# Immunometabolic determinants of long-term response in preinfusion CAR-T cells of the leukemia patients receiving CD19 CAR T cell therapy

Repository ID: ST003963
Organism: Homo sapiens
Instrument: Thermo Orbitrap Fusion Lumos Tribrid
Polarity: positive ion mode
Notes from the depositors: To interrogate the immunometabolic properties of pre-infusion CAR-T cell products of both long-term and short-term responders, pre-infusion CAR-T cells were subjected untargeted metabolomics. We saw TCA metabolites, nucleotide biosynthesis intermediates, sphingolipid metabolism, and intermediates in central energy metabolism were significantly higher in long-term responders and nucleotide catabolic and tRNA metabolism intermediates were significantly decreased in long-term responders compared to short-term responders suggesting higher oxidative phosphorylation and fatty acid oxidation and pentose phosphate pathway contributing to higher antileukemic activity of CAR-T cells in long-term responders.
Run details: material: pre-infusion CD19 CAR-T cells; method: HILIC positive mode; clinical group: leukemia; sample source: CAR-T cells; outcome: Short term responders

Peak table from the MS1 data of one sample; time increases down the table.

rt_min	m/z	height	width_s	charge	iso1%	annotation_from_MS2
0.43	83.060	1.8e6	8	1	5
0.43	113.071	1.6e6	7	-	-	C5H9N2O+
0.45	93.021	1.2e6	5	-	-
0.52	100.076	2.4e6	5	-	-
0.57	83.060	2.7e6	4	-	-
0.57	81.045	2.6e6	5	-	-	C4H5N2+
0.57	113.071	2.5e6	3	-	-	C5H9N2O+
0.57	99.055	2.2e6	3	-	-
0.58	125.107	2.5e6	4	-	-	C7H13N2+
0.63	74.096	1.9e7	2	-	-
0.63	113.071	2.8e6	5	-	-	C5H9N2O+
0.63	99.055	2.4e6	5	-	-	C4H7N2O+
0.66	85.076	7.7e6	8	-	-	C4H9N2+
0.66	101.071	1.6e6	8	-	-	C4H9N2O+
0.66	110.071	1.4e6	8	-	-	C5H8N3+
0.67	98.071	7.6e6	2	1	4	C4H8N3+
0.67	83.060	2.8e6	4	1	4
0.67	81.045	2.3e6	3	-	-	C4H5N2+
0.67	140.082	1.2e6	8	-	-
0.67	163.098	1.1e6	8	-	-	C8H11N4+
0.69	253.021	1.0e6	46	-	-
0.70	210.993	3.5e6	46	-	-
0.70	125.107	2.7e6	10	-	-	C7H13N2+
0.70	100.076	2.7e6	7	-	-
0.70	229.004	2.3e6	46	-	-
0.70	193.002	1.6e6	43	-	-
0.70	207.018	1.6e6	43	-	-
0.70	123.080	1.0e6	8	-	-
0.72	74.096	2.3e7	3	-	-
0.72	97.076	2.0e6	7	-	-	C5H9N2+
0.74	100.076	2.4e6	3	-	-
0.77	74.096	2.0e7	2	-	-
0.78	85.076	7.8e6	2	-	-	C4H9N2+
0.78	113.071	3.3e6	3	-	-
0.78	81.045	3.2e6	2	-	-	C4H5N2+
0.78	99.055	2.9e6	2	-	-	C4H7N2O+
0.79	125.107	2.3e6	15	-	-	C7H13N2+
0.79	475.297	1.7e6	3	1	31
0.80	74.096	1.7e7	3	-	-
0.81	621.311	9.7e6	3	1	36	C33H51O7P2+
0.81	638.337	2.8e6	3	1	37
0.81	616.478	2.7e6	3	1	39	C34H66NO8+
0.81	610.184	2.0e6	4	1	52
0.81	630.494	1.4e6	3	1	38
0.81	536.165	1.3e6	6	1	52
0.81	694.399	1.1e6	2	1	42
0.83	637.305	3.0e7	3	1	35
0.83	654.332	1.5e7	3	1	34
0.83	391.284	3.1e6	3	1	24
0.83	97.076	1.6e6	2	-	-	C5H9N2+
0.83	710.394	1.3e6	5	1	40
0.83	149.023	1.3e6	3	-	-
0.84	531.274	5.2e6	2	1	37
0.84	251.047	2.3e6	4	1	11
0.84	548.301	1.7e6	3	1	40
0.84	531.408	1.6e6	5	1	34
0.84	663.454	1.3e6	6	-	-	C42H64O4P+
0.86	85.076	6.1e6	3	1	5
0.86	576.411	1.7e6	4	1	40	C30H58NO9+
0.86	97.076	1.6e6	9	-	-	C5H9N2+
0.87	98.071	9.1e6	4	1	4	C4H8N3+
0.87	81.045	3.5e6	2	-	-	C4H5N2+
0.87	83.060	3.3e6	2	-	-
0.87	99.055	2.9e6	2	-	-	C4H7N2O+
0.87	163.098	1.5e6	2	-	-	C8H11N4+
0.87	140.082	1.4e6	2	-	-
0.87	110.071	1.0e6	3	-	-
0.87	95.060	1.0e6	3	-	-
0.88	399.251	2.8e6	3	1	21
0.88	415.233	2.0e6	3	1	21	C21H35O8+
0.88	562.395	1.8e6	3	1	35
0.88	267.172	1.3e6	3	-	-
0.89	432.259	2.6e6	3	1	23	C21H38NO8+
0.89	369.352	1.6e6	3	1	34
0.89	338.342	2.7e7	3	1	23
0.89	226.180	4.0e6	3	1	14	C13H24NO2+
0.89	418.244	2.4e6	3	1	20	C20H36NO8+
0.89	244.191	1.5e6	3	-	-
0.89	694.520	1.1e6	3	2	65
0.90	636.479	1.4e6	3	2	66
0.90	665.500	1.3e6	3	2	68
0.90	607.458	1.2e6	3	2	71
0.90	209.154	1.1e6	3	-	-
0.91	354.337	2.6e6	4	1	29
0.92	352.321	8.8e6	4	1	25
0.93	430.389	4.7e6	6	1	31	C25H52NO4+
0.93	458.420	4.2e6	5	1	28	C27H56NO4+
0.93	359.316	1.9e6	3	1	27
0.93	335.295	1.4e6	4	1	27
0.93	401.341	1.3e6	4	1	34	C27H45O2+
0.93	438.379	1.1e6	3	1	35
0.94	213.113	7.8e6	6	1	12	Chrysoidine G, C12H12N4 [M+H]+
0.94	313.274	5.1e6	3	1	21	C19H37O3+
0.94	228.196	3.7e6	8	1	14	C13H26NO2+
0.94	341.305	2.7e6	3	1	21
0.94	416.352	2.2e6	3	1	30	C27H46NO2+
0.94	331.284	2.2e6	3	1	22
0.94	444.332	1.1e6	4	-	-
0.95	336.326	8.0e6	3	1	24	C22H41NO [M+H]+
0.95	98.071	4.1e6	2	-	-	C4H8N3+
0.95	81.045	2.3e6	2	-	-
0.95	83.060	2.1e6	7	-	-
0.95	89.060	1.9e6	7	-	-
0.95	319.300	1.1e6	4	1	20
0.96	355.284	2.5e7	3	1	23	C21H39O4+
0.96	390.321	5.5e6	3	1	25
0.96	373.295	4.5e6	3	1	24
0.96	299.258	1.0e6	3	-	-
0.97	488.358	2.4e6	3	1	37	C26H50NO7+
0.97	136.062	2.3e6	12	-	-	Adenine, C5H5N5 [M+H]+
0.98	415.212	1.9e8	3	1	26
0.98	432.238	6.2e7	3	1	27
0.98	327.253	2.9e6	3	1	21	C19H35O4+
0.98	397.201	2.0e6	3	1	30
0.98	370.332	1.1e6	5	1	32
0.99	240.181	3.6e7	3	1	12	C10H22O5 [M+NH4]+
0.99	281.138	8.9e6	3	1	14	C15H21O5+
0.99	473.265	8.1e6	3	1	32
0.99	85.076	5.8e6	2	-	-
0.99	135.080	5.7e6	3	1	11	C9H11O+
0.99	223.154	4.8e6	3	-	-
0.99	488.301	3.7e6	3	1	28
0.99	91.054	3.5e6	4	1	8	C7H7+
0.99	437.193	2.8e6	3	1	26
0.99	295.118	2.0e6	3	1	18
0.99	107.085	1.6e6	3	-	-
0.99	460.269	1.3e6	3	1	28
1.00	387.180	1.8e7	2	1	23
1.00	404.207	7.9e6	2	1	22	C22H30NO6+
1.00	532.384	5.0e6	3	1	31
1.00	98.071	3.5e6	2	-	-	C4H8N3+
1.00	105.070	2.5e6	2	-	-
1.00	118.065	1.8e6	4	1	9
1.00	445.233	1.2e6	2	1	25
1.00	103.075	1.0e6	3	-	-
1.00	267.123	1.0e6	2	-	-
1.01	387.193	3.7e7	2	1	21
1.01	284.207	1.5e7	2	1	11
1.01	331.131	3.0e6	2	-	-
1.01	404.220	2.4e6	3	-	-
1.01	123.080	1.4e6	11	-	-
1.01	385.274	1.3e6	2	1	28
1.01	445.247	1.3e6	3	-	-
1.02	576.411	4.5e6	2	1	36
1.02	620.437	3.0e6	2	1	33
1.02	664.462	1.8e6	2	1	28
1.02	339.289	1.7e6	3	-	-
1.02	415.342	1.1e6	2	-	-
1.03	74.060	2.5e6	4	-	-
1.03	796.620	2.3e6	3	1	48
1.03	792.589	2.2e6	2	1	58
1.04	760.585	1.2e8	3	1	47	PC 34:1, C42H82NO8P [M+H]+
1.04	786.600	6.2e7	2	1	46	PC 36:2, C44H84NO8P [M+H]+
1.04	758.569	3.3e7	2	1	45	C42H81NO8P+
1.04	732.554	3.2e7	3	1	43
1.04	784.584	3.0e7	2	1	45
1.04	782.569	2.2e7	3	1	52
1.04	706.538	1.1e7	3	1	41	C38H76NO8P [M+H]+
1.04	724.528	5.9e6	3	1	44
1.04	750.543	5.7e6	3	1	43	C43H77NO7P+
1.04	746.569	5.6e6	2	1	40
1.04	794.605	5.0e6	2	1	42	PC O-38:5, C46H84NO7P [M+H]+
1.04	746.606	4.9e6	3	1	41
1.04	768.552	4.7e6	3	1	40
1.04	768.590	4.6e6	2	1	45
1.04	756.553	3.7e6	2	1	46
1.04	766.574	3.4e6	2	1	53
1.04	730.538	3.4e6	2	1	49
1.04	774.600	3.3e6	2	1	45
1.04	84.509	3.2e6	2	-	-
1.04	744.553	3.2e6	3	1	33
1.04	184.073	3.1e6	3	-	-	C5H15NO4P+
1.04	772.584	3.0e6	2	1	50
1.04	752.558	2.9e6	3	1	51
1.04	766.537	2.8e6	3	1	35
1.04	718.574	2.8e6	2	1	50
1.04	178.285	2.7e6	2	-	-
1.04	780.553	2.5e6	3	1	51
1.04	748.528	2.5e6	3	1	65
1.04	744.590	2.3e6	2	1	53
1.04	770.604	1.8e6	2	1	45
1.04	577.519	1.8e6	4	1	43
1.04	87.400	1.6e6	2	-	-
1.04	704.522	1.6e6	3	1	57
1.04	84.511	1.6e6	3	-	-
1.04	792.552	1.5e6	3	1	51
1.04	84.621	1.5e6	2	-	-
1.04	718.538	1.4e6	3	1	37
1.04	776.558	1.2e6	2	1	51
1.04	742.537	1.2e6	2	1	45
1.04	796.583	1.1e6	2	1	60
1.04	692.558	1.1e6	3	1	38
1.04	716.559	1.1e6	3	1	46
1.04	778.574	1.1e6	2	1	45
1.04	740.522	1.0e6	2	1	34
1.04	798.599	1.0e6	2	1	56
1.05	650.439	3.0e6	4	1	39	C33H65NO9P+
1.05	113.107	1.0e6	2	-	-
1.05	202.216	1.7e8	6	1	4
1.05	705.585	2.6e6	7	1	29
1.05	142.159	2.5e6	5	1	6
1.05	403.426	1.5e6	3	-	-
1.05	256.300	1.2e6	3	-	-
1.05	701.559	1.2e6	5	1	40	C39H78N2O6P+
1.06	186.222	4.0e7	5	1	12	Tributylamine, C12H27N [M+H]+
1.06	214.253	1.6e6	4	-	-
1.08	675.543	1.7e6	7	1	40	C37H75N2O6P [M+H]+
1.08	473.265	1.6e6	6	1	27
1.08	316.321	1.2e6	5	-	-
1.09	703.575	1.9e7	7	1	44
1.09	130.159	4.4e6	3	-	-
1.10	74.060	2.5e7	6	1	3
1.10	178.283	2.9e6	2	-	-
1.10	113.107	1.6e6	8	-	-
1.11	136.062	4.0e6	6	1	6
1.11	75.044	3.7e6	9	-	-
1.12	158.154	1.5e6	10	-	-
1.12	288.290	1.5e6	9	-	-
1.12	129.102	1.1e6	16	-	-
1.13	125.107	4.3e6	7	1	9	C7H13N2+
1.13	274.274	2.1e6	10	1	17
1.14	74.096	4.0e7	10	1	4
1.14	130.159	1.6e7	13	1	9
1.14	136.062	3.8e6	12	1	6	C5H6N5+
1.14	195.123	1.2e6	16	-	-
1.15	178.284	2.5e6	2	-	-
1.17	113.071	1.1e7	3	-	-	C5H9N2O+
1.17	85.076	1.4e6	3	-	-
1.17	114.091	1.3e6	8	-	-	C6H12NO+
1.17	101.071	1.0e6	5	-	-
1.18	524.371	1.9e6	5	1	26	LPC 18:0, C26H54NO7P [M+H]+
1.18	88.076	1.3e6	14	-	-	C4H10NO+
1.18	337.143	1.1e6	7	-	-
1.19	443.233	7.8e6	11	1	29	C28H31N2O3+
1.19	83.060	1.9e6	8	-	-
1.19	139.123	1.3e6	14	-	-	C8H15N2+
1.22	75.100	1.9e6	6	-	-
1.22	138.091	1.8e6	17	-	-	C8H12NO+
1.23	113.071	1.9e7	2	-	-	C5H9N2O+
1.23	99.055	2.6e6	3	-	-	C4H7N2O+
1.23	81.045	2.4e6	3	-	-
1.23	100.076	2.4e6	12	-	-
1.23	97.076	2.2e6	3	-	-	C5H9N2+
1.23	95.060	1.3e6	4	-	-
1.24	98.071	1.0e7	2	-	-	C4H8N3+
1.24	83.060	3.4e6	18	-	-
1.24	140.082	1.3e6	3	-	-
1.24	122.071	1.3e6	4	-	-
1.24	110.071	1.1e6	4	-	-	C5H8N3+
1.24	163.098	1.1e6	4	-	-
1.27	85.076	9.0e6	4	1	4	C4H9N2+
1.27	97.076	1.2e6	4	-	-	C5H9N2+
1.30	74.096	2.5e7	6	-	-
1.32	100.076	2.5e6	5	-	-
1.32	114.091	1.6e6	12	-	-	C6H12NO+
1.34	85.076	6.3e6	3	1	5	C4H9N2+
1.34	98.071	6.0e6	2	-	-
1.34	113.071	5.3e6	2	1	5	C5H9N2O+
1.34	97.076	1.8e6	3	-	-	C5H9N2+
1.34	81.045	1.7e6	3	-	-
1.34	99.055	1.4e6	5	-	-
1.34	140.082	1.1e6	2	-	-	C6H10N3O+
1.36	74.096	2.1e7	3	-	-
1.37	113.107	1.1e6	4	-	-	C6H13N2+
1.40	264.159	1.7e6	137	-	-	C15H22NO3+
1.41	97.076	1.1e6	2	-	-	C5H9N2+
1.43	122.096	1.3e7	87	1	9	C8H12N+
1.43	113.107	1.1e6	4	-	-	C6H13N2+
1.44	100.076	2.5e6	4	-	-
1.44	98.071	4.8e6	3	-	-
1.44	113.071	2.7e6	5	-	-	C5H9N2O+
1.44	81.045	2.3e6	3	-	-
1.44	99.055	1.8e6	3	-	-	C4H7N2O+
1.44	101.071	1.4e6	3	-	-
1.46	74.096	2.4e7	6	-	-
1.49	136.062	2.1e6	5	-	-	C5H6N5+
1.49	138.091	1.5e6	5	-	-
1.49	79.021	1.3e6	13	-	-
1.50	97.076	2.0e6	5	-	-	C5H9N2+
1.51	98.071	7.8e6	2	-	-	C4H8N3+
1.51	85.076	7.0e6	4	-	-
1.51	113.071	3.4e6	3	-	-	C5H9N2O+
1.51	81.045	2.9e6	3	-	-
1.51	99.055	2.5e6	3	-	-	C4H7N2O+
1.51	140.082	1.3e6	2	-	-	C6H10N3O+
1.51	163.098	1.3e6	2	-	-	C8H11N4+
1.51	110.071	1.3e6	11	-	-	C5H8N3+
1.52	74.096	2.1e7	2	1	5
1.53	100.076	2.1e6	5	-	-
1.53	138.091	1.4e6	11	-	-
1.53	74.096	2.3e7	6	1	5
1.53	83.060	2.3e6	2	-	-
1.54	81.045	1.9e6	4	-	-
1.56	136.062	1.9e6	2	-	-	C5H6N5+
1.61	113.071	1.9e6	4	-	-	C5H9N2O+
1.62	98.071	5.1e6	3	1	4	C4H8N3+
1.62	83.060	2.6e6	6	-	-
1.62	81.045	2.1e6	3	-	-
1.62	122.071	1.1e6	3	-	-
1.63	125.107	1.6e6	4	-	-	C7H13N2+
1.64	136.062	2.1e6	5	-	-	C5H6N5+
1.65	100.076	2.6e6	4	-	-
1.66	252.020	7.9e6	159	-	-
1.66	229.004	1.7e6	159	-	-
1.67	123.055	3.3e7	17	1	6	Nicotinamide, C6H6N2O [M+H]+
1.67	74.096	2.3e7	5	1	4
1.68	125.107	2.0e6	3	-	-	C7H13N2+
1.71	443.233	4.4e6	15	1	28	C28H31N2O3+
1.74	81.045	1.3e6	2	-	-	C4H5N2+
1.75	98.071	3.5e6	4	-	-
1.75	83.060	2.4e6	7	-	-
1.81	83.060	2.1e6	3	-	-
1.82	74.096	2.2e7	4	-	-
1.82	100.076	2.6e6	14	-	-
1.84	74.096	2.0e7	5	-	-
1.87	85.076	5.8e6	7	-	-
1.87	83.060	2.0e6	3	-	-	C4H7N2+
1.91	98.071	3.3e6	7	-	-
1.92	83.060	1.8e6	4	-	-	C4H7N2+
1.92	99.055	1.0e6	4	-	-
1.93	74.096	2.0e7	7	-	-
1.93	192.159	1.1e7	23	1	9	Triisopropanolamine, C9H21NO3 [M+H]+
1.95	113.071	1.3e6	6	-	-	C5H9N2O+
1.97	136.062	2.2e6	17	-	-	C5H6N5+
1.97	83.060	2.1e6	2	-	-	C4H7N2+
1.98	74.096	1.8e7	2	1	4
1.99	130.159	5.5e6	17	-	-
1.99	193.002	1.3e6	63	-	-
2.01	85.076	6.3e6	2	-	-
2.01	83.060	2.0e6	3	-	-	C4H7N2+
2.07	97.076	4.8e6	65	1	6	C5H9N2+
2.07	98.071	4.0e6	2	-	-
2.07	83.060	2.4e6	3	-	-	C4H7N2+
2.07	81.045	1.9e6	2	-	-
2.07	99.055	1.6e6	3	-	-
2.09	210.993	2.7e6	160	-	-
2.13	98.071	4.7e6	2	1	4
2.13	83.060	2.0e6	3	-	-	C4H7N2+
2.13	81.045	1.9e6	2	-	-
2.13	113.071	1.8e6	3	-	-
2.14	125.107	2.7e6	92	-	-	C7H13N2+
2.14	100.076	2.5e6	19	-	-
2.14	207.017	1.3e6	64	-	-
2.20	74.096	1.8e7	4	-	-
2.22	74.096	1.5e7	4	-	-
2.24	74.096	1.7e7	4	-	-
2.25	100.076	2.6e6	6	-	-
2.28	136.062	2.3e6	14	-	-	C5H6N5+
2.30	83.060	1.5e6	4	-	-	C4H7N2+
2.31	74.096	1.7e7	6	-	-
2.34	98.071	4.1e6	3	-	-
2.34	83.060	2.1e6	4	-	-
2.34	99.055	1.7e6	8	-	-
2.39	199.001	1.3e6	3	-	-
2.40	74.096	1.4e7	2	-	-
2.40	100.076	2.5e6	7	-	-
2.43	83.060	2.3e6	3	1	5
2.43	136.062	2.2e6	14	-	-	Adenine, C5H5N5 [M+H]+
2.44	98.071	3.4e6	2	-	-
2.46	74.096	1.1e7	5	-	-
2.51	372.243	4.5e6	18	1	28
2.52	83.060	2.7e6	6	-	-
2.53	85.076	5.7e6	7	-	-
2.53	98.071	4.7e6	3	1	4
2.53	81.045	2.1e6	3	-	-	C4H5N2+
2.53	113.071	1.9e6	3	-	-	C5H9N2O+
2.56	83.060	2.5e6	3	-	-	C4H7N2+
2.56	99.055	2.0e6	4	-	-	C4H7N2O+
2.61	83.060	1.7e6	2	-	-	C4H7N2+
2.63	100.076	2.4e6	14	-	-
2.64	136.062	2.1e6	7	-	-	C5H6N5+
2.68	98.071	4.7e6	2	1	5
2.68	83.060	2.6e6	6	1	5	C4H7N2+
2.68	99.055	1.6e6	3	-	-
2.70	85.076	5.5e6	4	-	-	C4H9N2+
2.71	110.071	1.1e6	4	-	-	C5H8N3+
2.71	136.062	2.1e6	5	-	-	C5H6N5+
2.73	358.228	3.9e6	18	-	-	C24H28N3+
2.77	85.076	5.4e6	3	-	-
2.77	83.060	2.0e6	8	-	-	C4H7N2+
2.77	98.071	2.0e6	2	-	-
2.78	100.076	2.0e6	9	-	-
2.78	359.231	1.0e6	17	-	-
2.79	122.096	1.0e7	57	-	-	C8H12N+
2.79	247.094	1.5e6	29	-	-	C10H11N6O2+
2.79	136.062	2.2e6	25	-	-	C5H6N5+
2.79	88.076	1.0e6	14	-	-	C4H10NO+
2.81	81.045	1.1e6	2	-	-	C4H5N2+
2.86	98.071	3.6e6	3	-	-	C4H8N3+
2.86	81.045	1.5e6	3	-	-	C4H5N2+
2.86	113.071	1.4e6	4	1	6
2.86	99.055	1.2e6	4	-	-	C4H7N2O+
2.91	83.060	1.9e6	4	-	-
2.91	110.071	1.0e6	5	-	-	C5H8N3+
2.96	344.212	1.1e6	20	1	26	C23H26N3+
2.98	98.071	3.3e6	2	-	-	C4H8N3+
3.06	98.071	2.6e6	3	-	-	C4H8N3+
3.10	85.076	7.4e6	2	1	4	C4H9N2+
3.10	98.071	5.4e6	2	1	4	C4H8N3+
3.10	81.045	2.7e6	2	-	-	C4H5N2+
